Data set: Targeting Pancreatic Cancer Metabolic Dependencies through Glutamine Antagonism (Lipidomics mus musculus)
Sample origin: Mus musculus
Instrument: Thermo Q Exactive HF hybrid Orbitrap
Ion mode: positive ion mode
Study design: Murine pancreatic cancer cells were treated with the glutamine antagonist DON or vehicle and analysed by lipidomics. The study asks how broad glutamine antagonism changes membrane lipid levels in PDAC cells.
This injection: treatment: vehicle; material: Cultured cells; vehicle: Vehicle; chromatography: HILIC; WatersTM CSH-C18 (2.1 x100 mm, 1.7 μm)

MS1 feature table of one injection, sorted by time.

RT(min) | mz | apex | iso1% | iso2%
15.98 | 707.6298 | 8.4e4 | 49 | -
15.98 | 1227.0893 | 5.4e4 | - | -
15.98 | 727.4828 | 4.8e4 | - | -
15.98 | 367.3204 | 4.2e4 | - | -
15.98 | 753.4283 | 2.3e4 | - | -
15.98 | 828.6480 | 1.8e4 | - | -
15.98 | 822.6159 | 1.7e4 | - | -
15.98 | 759.4878 | 1.4e4 | - | -
16.01 | 792.6054 | 1.9e5 | 65 | 13
16.01 | 722.5273 | 1.5e5 | 45 | 13
16.01 | 860.6947 | 1.1e5 | 60 | -
16.01 | 838.7127 | 9.9e4 | - | -
16.01 | 572.5611 | 6.0e4 | - | -
16.01 | 802.6320 | 5.6e4 | - | -
16.01 | 636.6291 | 4.3e4 | - | -
16.03 | 727.5659 | 9.8e4 | 58 | -
16.03 | 1245.3398 | 8.7e4 | 111 | 106
16.03 | 749.5477 | 6.5e4 | - | -
16.03 | 843.7303 | 6.0e4 | 65 | -
16.03 | 361.2345 | 2.2e4 | - | -
16.03 | 686.4490 | 1.5e4 | - | -
16.05 | 919.6566 | 1.4e5 | - | -
16.05 | 1204.3135 | 1.0e5 | 100 | -
16.05 | 568.5662 | 4.1e4 | 47 | -
16.05 | 462.3615 | 2.3e4 | - | -
16.07 | 735.7336 | 1.3e5 | 53 | -
16.07 | 749.7492 | 1.2e5 | 62 | -
16.07 | 1318.2317 | 1.2e5 | 86 | -
16.07 | 632.6353 | 1.1e5 | - | -
16.07 | 686.5842 | 8.0e4 | 38 | -
16.07 | 755.5885 | 7.3e4 | 44 | -
16.07 | 690.6870 | 5.8e4 | - | -
16.07 | 365.3047 | 3.8e4 | - | -
16.07 | 833.6796 | 3.5e4 | - | -
16.07 | 692.6188 | 2.7e4 | - | -
16.07 | 1362.9429 | 2.5e4 | - | -
16.07 | 556.4419 | 1.8e4 | - | -
16.07 | 531.4406 | 1.4e4 | - | -
16.10 | 429.0885 | 8.9e4 | - | -
16.10 | 976.3369 | 8.7e4 | - | -
16.10 | 736.5429 | 3.9e4 | 58 | -
16.10 | 378.2484 | 2.8e4 | - | -
16.10 | 700.6451 | 2.4e4 | - | -
16.10 | 572.3618 | 2.1e4 | - | -
16.10 | 405.2996 | 2.0e4 | - | -
16.10 | 388.3419 | 1.4e4 | - | -
16.10 | 576.9755 | 1.4e4 | - | -
16.10 | 404.3087 | 1.4e4 | - | -
16.10 | 634.4531 | 1.4e4 | - | -
16.12 | 729.5729 | 6.1e4 | - | -
16.12 | 732.6979 | 4.4e4 | - | -
16.12 | 696.6267 | 4.2e4 | - | -
16.12 | 719.5163 | 3.9e4 | 43 | -
16.12 | 828.6842 | 3.8e4 | 49 | -
16.12 | 591.5329 | 2.9e4 | - | -
16.12 | 469.3288 | 2.2e4 | - | -
16.12 | 774.6370 | 1.9e4 | - | -
16.16 | 829.7157 | 1.7e5 | 43 | 87
16.16 | 632.6239 | 6.4e4 | - | -
16.16 | 851.6980 | 4.9e4 | - | -
16.18 | 777.5695 | 4.8e4 | 53 | -
16.21 | 856.7156 | 8.2e4 | 62 | -
16.21 | 633.5820 | 6.1e4 | 36 | -
16.21 | 650.6098 | 5.3e4 | 34 | -
16.21 | 655.5638 | 5.0e4 | - | -
16.21 | 826.6665 | 4.7e4 | 43 | -
16.21 | 691.6363 | 2.5e4 | - | -
16.21 | 659.5979 | 2.2e4 | - | -
16.21 | 676.6240 | 2.0e4 | - | -
16.21 | 681.5793 | 2.0e4 | - | -
16.23 | 578.6600 | 4.2e4 | 48 | -
16.23 | 677.5832 | 2.8e4 | 51 | -
16.23 | 545.4566 | 2.2e4 | - | -
16.25 | 664.5729 | 1.0e5 | 47 | -
16.25 | 595.5664 | 5.8e4 | 37 | -
16.25 | 617.5484 | 4.2e4 | 48 | -
16.25 | 669.5284 | 3.8e4 | 42 | -
16.25 | 654.6036 | 3.8e4 | - | -
16.25 | 577.5553 | 2.2e4 | - | -
16.25 | 659.5585 | 2.0e4 | - | -
16.25 | 612.5930 | 1.6e4 | - | -
16.25 | 653.6200 | 1.4e4 | - | -
16.27 | 638.6085 | 1.6e4 | - | -
16.29 | 1320.3601 | 9.6e4 | 90 | 77
16.29 | 1278.3331 | 8.0e4 | 120 | -
16.29 | 1319.3591 | 7.0e4 | - | -
16.29 | 786.6380 | 6.0e4 | 50 | -
16.29 | 848.6951 | 6.0e4 | - | -
16.29 | 656.5829 | 3.4e4 | - | -
16.31 | 898.7262 | 4.2e4 | 67 | -
16.31 | 697.6095 | 1.8e4 | - | -
16.33 | 835.6007 | 7.6e4 | - | -
16.33 | 668.6557 | 6.4e4 | - | -
16.33 | 662.6451 | 4.2e4 | 48 | -
16.33 | 690.6373 | 3.8e4 | - | -
16.33 | 1364.9594 | 3.3e4 | 90 | -
16.33 | 720.6982 | 3.1e4 | 50 | -
16.33 | 684.6270 | 3.0e4 | - | -
16.33 | 676.6603 | 2.7e4 | - | -
16.35 | 1390.9754 | 1.0e5 | 89 | 38
16.35 | 788.6533 | 8.4e4 | 52 | -
16.35 | 1395.9311 | 5.8e4 | 89 | -
16.35 | 853.6817 | 3.3e4 | - | -
16.35 | 1417.9134 | 3.3e4 | 100 | -
16.35 | 846.6949 | 3.1e4 | - | -
16.35 | 1373.9494 | 3.0e4 | 100 | -
16.35 | 810.6350 | 2.5e4 | - | -
16.35 | 812.6546 | 2.4e4 | - | -
16.35 | 575.5035 | 2.4e4 | - | -
16.35 | 547.4722 | 2.2e4 | - | -
16.35 | 1439.8938 | 1.7e4 | - | -
16.37 | 618.6187 | 1.3e5 | 44 | -
16.37 | 1591.4405 | 1.3e5 | 119 | 85
16.37 | 872.7108 | 1.1e5 | 49 | -
16.37 | 1632.4666 | 9.6e4 | 123 | -
16.37 | 763.6354 | 5.5e4 | 49 | -
16.37 | 608.5981 | 3.0e4 | - | -
16.37 | 894.6926 | 1.9e4 | - | -
16.39 | 865.7135 | 1.1e5 | 53 | -
16.39 | 1416.9902 | 7.5e4 | 73 | -
16.39 | 722.6087 | 4.0e4 | 60 | -
16.39 | 1421.9454 | 3.9e4 | - | -
16.42 | 1050.3570 | 7.7e4 | - | -
16.42 | 1052.3561 | 6.6e4 | - | -
16.42 | 415.0366 | 4.7e4 | - | -
16.42 | 629.5483 | 3.6e4 | - | -
16.42 | 797.5787 | 1.5e4 | - | -
16.45 | 1443.0073 | 2.7e4 | 77 | -
16.47 | 647.5591 | 1.4e5 | 37 | -
16.47 | 607.5667 | 1.0e5 | 42 | -
16.47 | 694.6351 | 7.7e4 | 45 | -
16.47 | 683.6301 | 5.3e4 | - | -
16.47 | 367.3207 | 4.6e4 | 19 | -
16.47 | 735.6620 | 2.0e4 | - | -
16.49 | 605.5487 | 1.4e5 | 44 | -
16.49 | 668.6196 | 1.2e5 | 42 | -
16.49 | 565.5558 | 8.6e4 | 34 | -
16.49 | 673.5747 | 6.2e4 | 46 | -
16.49 | 641.6196 | 3.3e4 | - | -
16.49 | 709.6457 | 2.5e4 | - | -
16.49 | 781.4600 | 1.8e4 | - | -
16.51 | 840.7295 | 1.4e5 | 59 | -
16.51 | 591.5715 | 1.2e5 | 45 | 9
16.51 | 667.6354 | 1.1e5 | 41 | 8
16.53 | 626.6091 | 1.2e5 | 42 | -
16.53 | 1353.3536 | 8.6e4 | 98 | 77
16.53 | 657.5797 | 8.5e4 | 41 | -
16.53 | 635.5981 | 7.6e4 | 52 | -
16.53 | 652.6247 | 6.5e4 | 41 | -
16.53 | 1352.3528 | 6.1e4 | - | -
16.53 | 1393.3794 | 5.3e4 | 133 | -
16.53 | 600.5933 | 4.2e4 | - | -
16.53 | 693.6510 | 4.1e4 | 41 | -
16.53 | 617.5873 | 2.7e4 | - | -
16.53 | 678.6403 | 1.7e4 | - | -
16.56 | 676.6610 | 1.3e5 | 43 | -
16.56 | 734.7140 | 1.1e5 | 46 | -
16.56 | 698.6428 | 9.9e4 | 51 | -
16.56 | 1665.4604 | 7.7e4 | 135 | -
16.56 | 1706.4870 | 7.6e4 | 121 | -
16.56 | 658.6503 | 4.7e4 | - | -
16.56 | 1083.3077 | 2.2e4 | - | -
16.60 | 737.7499 | 1.7e5 | - | -
16.60 | 622.6140 | 1.1e5 | 53 | -
16.60 | 692.7033 | 8.9e4 | 48 | -
16.60 | 634.6511 | 6.6e4 | 60 | -
16.60 | 596.5984 | 4.2e4 | 44 | -
16.60 | 682.6719 | 1.9e4 | - | -
16.62 | 961.3385 | 1.8e5 | 93 | 71
16.62 | 757.6491 | 1.8e5 | 47 | -
16.62 | 699.5961 | 1.6e5 | 45 | -
16.62 | 1423.9619 | 1.4e5 | 95 | 39
16.62 | 1401.9807 | 9.3e4 | 79 | 37
16.62 | 1392.9914 | 7.9e4 | 76 | -
16.62 | 1445.9449 | 6.6e4 | 94 | -
16.62 | 858.7314 | 5.0e4 | 48 | -
16.62 | 1397.9459 | 4.6e4 | - | -
16.62 | 1467.9259 | 4.3e4 | 82 | -
16.62 | 1375.9649 | 4.2e4 | - | -
16.62 | 800.7163 | 3.5e4 | 62 | -
16.62 | 842.5804 | 3.5e4 | 54 | -
16.62 | 786.7008 | 3.4e4 | 49 | -
16.62 | 928.6735 | 1.8e4 | - | -
16.62 | 736.6450 | 1.6e4 | - | -
16.62 | 366.2637 | 1.4e4 | - | -
16.65 | 832.7159 | 9.4e4 | - | -
16.65 | 575.5038 | 8.0e4 | 46 | -
16.65 | 721.5777 | 2.5e4 | - | -
16.67 | 1445.0223 | 1.3e5 | 78 | 41
16.67 | 1449.9775 | 7.9e4 | 95 | 40
16.67 | 537.8792 | 3.8e4 | - | -
16.67 | 1471.9594 | 3.7e4 | 91 | -
16.67 | 1428.9997 | 3.6e4 | - | -
16.67 | 842.7455 | 1.9e4 | - | -
16.67 | 725.6407 | 1.6e4 | - | -
16.67 | 528.4737 | 1.3e4 | - | -
16.69 | 355.0697 | 1.3e5 | - | -
16.69 | 1125.3766 | 1.1e5 | 91 | -
16.69 | 415.0366 | 4.9e4 | - | -
16.69 | 741.5683 | 2.7e4 | - | -
16.69 | 357.0665 | 2.7e4 | - | -
16.69 | 1493.9394 | 2.2e4 | - | -
16.69 | 707.4625 | 1.9e4 | - | -
16.69 | 533.4144 | 1.6e4 | - | -
16.69 | 602.9803 | 1.4e4 | - | -
16.72 | 473.2646 | 7.8e4 | - | -
16.72 | 1471.0368 | 3.6e4 | 87 | -
16.72 | 678.6763 | 2.6e4 | - | -
16.75 | 1426.3705 | 6.3e4 | 128 | -
16.75 | 1467.3970 | 4.5e4 | 145 | -
16.75 | 684.6144 | 2.8e4 | - | -
16.75 | 762.6606 | 2.0e4 | 54 | -
16.77 | 896.7493 | 1.8e5 | 64 | -
16.77 | 1433.0222 | 3.6e4 | 81 | -
16.79 | 900.7421 | 3.7e4 | 75 | -
16.79 | 696.6869 | 2.1e4 | - | -
16.81 | 1114.2980 | 2.6e4 | 107 | -
16.84 | 664.6609 | 5.1e4 | - | -
16.84 | 722.7143 | 4.5e4 | - | -
16.84 | 686.6427 | 3.4e4 | - | -
16.84 | 646.6502 | 2.2e4 | - | -
16.86 | 383.3307 | 4.9e4 | - | -
16.88 | 994.3306 | 1.6e5 | 93 | 91
16.88 | 1035.3576 | 9.6e4 | 95 | 86
16.88 | 779.5313 | 8.8e4 | 51 | 14
16.88 | 916.2652 | 7.9e4 | 103 | -
16.88 | 1855.5239 | 7.8e4 | 85 | 69
16.88 | 1814.4966 | 6.6e4 | 104 | 84
16.90 | 1447.0378 | 2.0e5 | 86 | 44
16.90 | 1451.9928 | 1.2e5 | 92 | 45
16.90 | 1421.0219 | 1.0e5 | 83 | 44
16.90 | 1430.0113 | 8.5e4 | 71 | -
16.90 | 1473.9750 | 6.2e4 | 97 | 45
16.90 | 1425.9774 | 6.0e4 | 87 | 43
16.90 | 575.5033 | 4.8e4 | - | -
16.90 | 722.6660 | 4.3e4 | 49 | -
16.90 | 1495.9566 | 4.0e4 | 75 | -
16.90 | 603.5350 | 3.9e4 | 52 | -
16.90 | 1403.9958 | 3.8e4 | - | -
16.90 | 737.6154 | 2.9e4 | - | -
16.90 | 743.4602 | 2.1e4 | 48 | -
16.90 | 1469.9397 | 2.1e4 | - | -
16.92 | 355.0697 | 1.4e5 | - | -
16.92 | 429.0886 | 7.6e4 | - | -
16.92 | 1473.0533 | 4.8e4 | 96 | -
16.92 | 1542.4161 | 4.7e4 | 111 | 107
16.92 | 1500.3894 | 4.1e4 | 137 | -
16.92 | 500.3222 | 3.4e4 | - | -
16.92 | 696.6504 | 3.1e4 | 47 | -
16.92 | 415.0365 | 3.1e4 | - | -
16.92 | 1541.4168 | 2.3e4 | - | -
16.92 | 369.3515 | 1.6e4 | - | -
16.92 | 742.5706 | 1.6e4 | - | -
16.92 | 357.0666 | 1.6e4 | - | -
16.92 | 670.6347 | 1.5e4 | - | -
16.92 | 740.2827 | 1.4e4 | - | -
16.92 | 359.1826 | 1.4e4 | - | -
16.95 | 637.6134 | 1.2e5 | 42 | -
16.95 | 659.5951 | 9.1e4 | 41 | -
16.95 | 611.5976 | 8.5e4 | - | -
16.95 | 663.6287 | 5.7e4 | 40 | -
16.95 | 633.5795 | 5.4e4 | 39 | -
16.95 | 654.6399 | 4.6e4 | 36 | -
16.95 | 619.6023 | 4.3e4 | - | -
16.95 | 695.6663 | 4.1e4 | 49 | -
16.95 | 680.6554 | 3.9e4 | - | -
16.95 | 593.5867 | 3.7e4 | - | -
16.95 | 685.6104 | 3.5e4 | - | -
16.95 | 721.6818 | 2.5e4 | - | -
16.95 | 395.3514 | 2.5e4 | - | -
16.95 | 645.6175 | 1.9e4 | - | -
16.95 | 814.6919 | 1.8e4 | - | -
16.95 | 869.6181 | 1.7e4 | - | -
17.02 | 954.2742 | 9.4e4 | - | -
17.02 | 952.7752 | 6.9e4 | 138 | -
17.02 | 738.6613 | 6.5e4 | 46 | -
17.02 | 1887.5171 | 3.9e4 | - | -
17.02 | 779.6876 | 3.8e4 | 54 | -
17.02 | 735.4939 | 3.7e4 | 51 | -
17.02 | 712.6455 | 3.3e4 | 55 | -
17.02 | 753.6733 | 1.8e4 | - | -
17.02 | 793.5470 | 1.6e4 | - | -
17.04 | 678.6766 | 1.3e5 | 48 | -
17.04 | 736.7298 | 1.2e5 | 54 | -
17.04 | 764.6766 | 1.1e5 | 48 | 16
17.04 | 700.6583 | 8.7e4 | 48 | -
17.04 | 805.7032 | 6.9e4 | 58 | 14
17.04 | 660.6663 | 4.7e4 | - | -
17.04 | 1189.3204 | 2.6e4 | - | -
17.04 | 769.6322 | 2.3e4 | 49 | -
17.09 | 624.6291 | 2.9e4 | 45 | -
17.11 | 1068.3496 | 8.2e4 | 94 | 94
17.11 | 1110.3769 | 5.9e4 | - | -
17.11 | 1109.3760 | 5.1e4 | - | -
17.11 | 1574.4088 | 2.2e4 | - | -
17.11 | 1615.4352 | 2.0e4 | 133 | -
17.13 | 790.6924 | 8.6e4 | 69 | 15
17.13 | 1575.4091 | 4.3e4 | 98 | 80
17.15 | 1273.4137 | 1.8e5 | 95 | 77
17.15 | 1272.4127 | 1.4e5 | - | -
17.15 | 990.2835 | 1.2e5 | 101 | -
17.15 | 355.0697 | 1.0e5 | - | -
17.15 | 429.0887 | 7.3e4 | 24 | -
17.15 | 1449.0530 | 6.9e4 | 63 | -
17.15 | 1475.0681 | 5.7e4 | 97 | 54
17.15 | 831.7192 | 5.5e4 | 71 | 20
17.15 | 736.6126 | 4.9e4 | - | -
17.15 | 415.0365 | 4.6e4 | - | -
17.15 | 1480.0242 | 4.3e4 | 83 | -
17.15 | 1454.0092 | 3.9e4 | 85 | -
17.15 | 603.5346 | 3.6e4 | - | -
17.15 | 840.7077 | 3.1e4 | 35 | -
17.15 | 868.6154 | 2.5e4 | - | -
17.15 | 581.3434 | 1.8e4 | - | -
17.15 | 795.6477 | 1.8e4 | - | -
17.15 | 1503.0087 | 1.8e4 | - | -
17.18 | 892.7408 | 6.3e4 | 63 | -
17.18 | 866.7235 | 6.0e4 | 70 | -
17.18 | 933.7661 | 4.2e4 | 60 | -
17.18 | 907.7499 | 4.1e4 | 58 | -
17.21 | 724.7183 | 2.1e4 | - | -
17.21 | 752.6770 | 2.1e4 | - | -
17.21 | 725.7219 | 1.6e4 | - | -
17.25 | 816.7081 | 5.7e4 | 62 | -
17.25 | 778.6908 | 2.7e4 | - | -
17.25 | 1305.3695 | 2.2e4 | - | -
17.25 | 1264.3343 | 2.1e4 | - | -
17.25 | 918.7544 | 1.5e4 | 56 | -
17.25 | 794.7602 | 1.5e4 | - | -
17.27 | 857.7347 | 3.9e4 | 58 | -
17.27 | 755.6526 | 2.8e4 | - | -
17.27 | 791.7236 | 1.8e4 | - | -
17.27 | 1648.4285 | 1.7e4 | 146 | -
17.27 | 1262.3328 | 1.6e4 | - | -
17.27 | 1689.4553 | 1.3e4 | 130 | -
17.29 | 1026.7939 | 6.6e4 | 177 | -
17.29 | 750.6975 | 5.9e4 | 48 | -
17.29 | 1029.7916 | 3.4e4 | - | -
17.32 | 883.7503 | 5.7e4 | 59 | -
17.32 | 393.8390 | 1.6e4 | - | -
17.34 | 1347.4317 | 1.9e5 | 123 | 84
17.34 | 842.7233 | 7.7e4 | 57 | -
17.34 | 868.7389 | 7.3e4 | 61 | 20
17.34 | 909.7661 | 5.2e4 | 58 | 23
17.34 | 665.6444 | 3.4e4 | - | -
17.34 | 724.6820 | 3.0e4 | - | -
17.34 | 804.7079 | 2.6e4 | - | -
17.34 | 847.6786 | 1.6e4 | - | -
17.34 | 665.5757 | 1.4e4 | - | -
17.36 | 778.6594 | 1.1e5 | - | -
17.36 | 783.6147 | 5.8e4 | 58 | 16
17.36 | 698.6657 | 2.0e4 | - | -
17.36 | 682.6708 | 1.5e4 | - | -
17.36 | 351.2505 | 1.4e4 | - | -
17.39 | 911.6650 | 3.0e4 | - | -
17.39 | 1765.4723 | 2.2e4 | - | -
17.39 | 780.6628 | 2.1e4 | - | -
17.42 | 1064.8023 | 1.3e5 | - | -
17.42 | 797.6631 | 1.1e5 | 53 | 14
17.42 | 740.6767 | 9.0e4 | 51 | -
17.42 | 862.7858 | 6.4e4 | 60 | -
17.42 | 781.7029 | 5.7e4 | - | -
17.42 | 876.8019 | 4.8e4 | - | -
17.42 | 1724.4461 | 2.7e4 | 91 | 78
17.44 | 823.6786 | 8.7e4 | 52 | 18
17.44 | 888.8017 | 4.7e4 | 68 | -
17.44 | 902.8175 | 3.6e4 | - | -
17.44 | 1379.3864 | 2.2e4 | 65 | -
17.44 | 830.7235 | 2.1e4 | - | -
17.44 | 1337.3522 | 1.9e4 | - | -
17.50 | 432.2804 | 1.6e4 | - | -
17.52 | 885.7658 | 1.6e5 | 56 | -
17.52 | 935.7810 | 1.4e5 | 69 | -
17.52 | 961.7969 | 1.4e5 | 68 | -
17.52 | 1101.8115 | 1.3e5 | 107 | -
17.52 | 899.7098 | 4.2e4 | - | -
17.52 | 1798.4661 | 2.9e4 | 72 | 58
17.52 | 925.7252 | 2.9e4 | - | -
17.52 | 479.3267 | 2.4e4 | - | -
17.52 | 914.8176 | 2.0e4 | 69 | -
17.52 | 1839.4899 | 1.9e4 | 92 | -
17.52 | 389.2928 | 1.9e4 | - | -
17.52 | 356.0689 | 1.7e4 | - | -
17.52 | 498.0855 | 1.4e4 | - | -
17.55 | 910.6627 | 4.9e4 | - | -
17.55 | 849.6944 | 3.7e4 | - | -
17.55 | 754.6923 | 2.9e4 | 54 | -
17.55 | 372.1839 | 2.0e4 | - | -
17.55 | 1797.4649 | 1.5e4 | - | -
17.58 | 780.7078 | 8.8e4 | - | -
17.58 | 779.6620 | 6.0e4 | - | -
17.58 | 987.8130 | 2.9e4 | 64 | -
17.58 | 708.7230 | 2.6e4 | - | -
17.58 | 752.7492 | 2.6e4 | - | -
17.60 | 806.7235 | 1.5e5 | 59 | -
17.60 | 874.7685 | 4.6e4 | 26 | -
17.60 | 946.7857 | 3.9e4 | 60 | -
17.60 | 811.6786 | 1.9e4 | 67 | -
17.62 | 832.7391 | 1.1e5 | - | -
17.62 | 1139.8209 | 8.0e4 | 73 | -
